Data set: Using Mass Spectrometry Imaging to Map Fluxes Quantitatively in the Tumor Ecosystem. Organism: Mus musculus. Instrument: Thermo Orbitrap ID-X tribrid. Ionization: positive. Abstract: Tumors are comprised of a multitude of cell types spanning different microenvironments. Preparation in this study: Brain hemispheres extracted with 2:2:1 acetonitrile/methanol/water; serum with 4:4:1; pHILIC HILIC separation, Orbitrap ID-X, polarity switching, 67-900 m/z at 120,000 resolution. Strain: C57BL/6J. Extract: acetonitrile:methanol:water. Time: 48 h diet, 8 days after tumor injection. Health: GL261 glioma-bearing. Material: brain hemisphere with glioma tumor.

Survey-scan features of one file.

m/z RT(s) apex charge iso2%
427.028 187 5.1e3 - -
86.096 187 4.8e3 - -
312.362 187 4.7e3 - -
90.055 187 4.5e3 - -
194.117 187 4.4e3 - -
93.034 187 4.2e3 - -
290.269 187 4.2e3 - -
785.588 187 4.0e3 - -
274.092 187 4.0e3 - -
423.183 187 3.8e3 - -
123.964 187 3.7e3 - -
208.064 187 3.0e3 - -
728.559 187 2.4e3 - -
113.035 189 1.5e4 - -
860.246 189 7.6e3 - -
125.071 189 4.4e3 - -
371.032 189 4.1e3 - -
125.107 189 3.4e3 - -
136.076 189 2.5e3 - -
81.044 191 4.4e4 - -
449.010 191 9.8e3 - -
184.060 191 7.2e3 - -
245.077 191 7.0e3 - -
110.071 191 5.4e3 - -
526.987 191 4.1e3 - -
219.098 193 3.7e4 - -
173.478 193 2.5e4 - -
241.079 193 1.7e4 - -
150.113 193 1.3e4 - -
90.091 193 1.0e4 - -
93.045 193 9.2e3 - -
563.066 193 6.3e3 - -
131.118 193 6.3e3 - -
191.102 193 5.4e3 - -
184.059 193 2.9e3 - -
214.099 193 2.8e3 - -
198.087 195 1.8e4 - -
152.057 195 1.1e4 - -
132.102 195 9.3e3 - -
145.134 195 9.3e3 - -
107.060 195 5.2e3 - -
201.087 195 2.6e3 - -
137.040 197 1.5e4 - -
273.079 197 1.1e4 1 -
240.109 197 1.1e4 - -
80.045 197 6.0e3 - -
88.076 197 4.6e3 - -
203.139 197 3.7e3 - -
439.353 198 4.7e4 1 -
110.035 198 4.7e4 - -
295.066 198 3.2e4 - -
217.118 198 2.9e4 - -
189.087 198 2.6e4 - -
752.215 198 1.4e4 1 -
137.039 198 1.4e4 - -
94.040 198 1.3e4 - -
161.092 198 1.2e4 - -
175.002 198 1.2e4 - -
106.053 198 1.1e4 - -
123.100 198 1.1e4 - -
137.033 198 7.2e3 - -
585.048 198 6.9e3 - -
274.081 198 6.8e3 - -
227.069 198 5.7e3 - -
80.024 198 4.4e3 - -
512.415 198 3.3e3 - -
137.000 198 3.0e3 - -
239.994 198 2.9e3 - -
137.527 198 2.8e3 - -
130.159 200 2.5e4 - -
159.026 200 2.4e4 - -
139.050 200 1.8e4 - -
138.041 200 1.6e4 - -
133.064 200 1.3e4 - -
85.028 200 1.0e4 - -
137.054 200 9.5e3 - -
137.035 200 9.3e3 - -
137.057 200 5.9e3 - -
197.059 200 5.8e3 - -
203.082 200 5.5e3 - -
362.120 200 5.4e3 - -
221.113 200 3.7e3 - -
424.363 200 3.3e3 - -
152.082 200 3.2e3 - -
137.071 200 3.1e3 - -
162.112 200 3.1e3 - -
136.566 200 2.6e3 - -
187.108 202 2.9e4 - -
93.045 202 1.1e4 - -
335.006 202 6.0e3 - -
82.048 202 5.4e3 - -
532.384 202 5.3e3 - -
191.102 202 5.0e3 - -
137.029 202 3.7e3 - -
204.088 202 3.6e3 - -
97.076 202 3.1e3 - -
181.009 202 2.8e3 - -
241.155 204 4.5e4 1 -
332.331 204 4.3e4 1 -
226.082 204 2.9e4 1 -
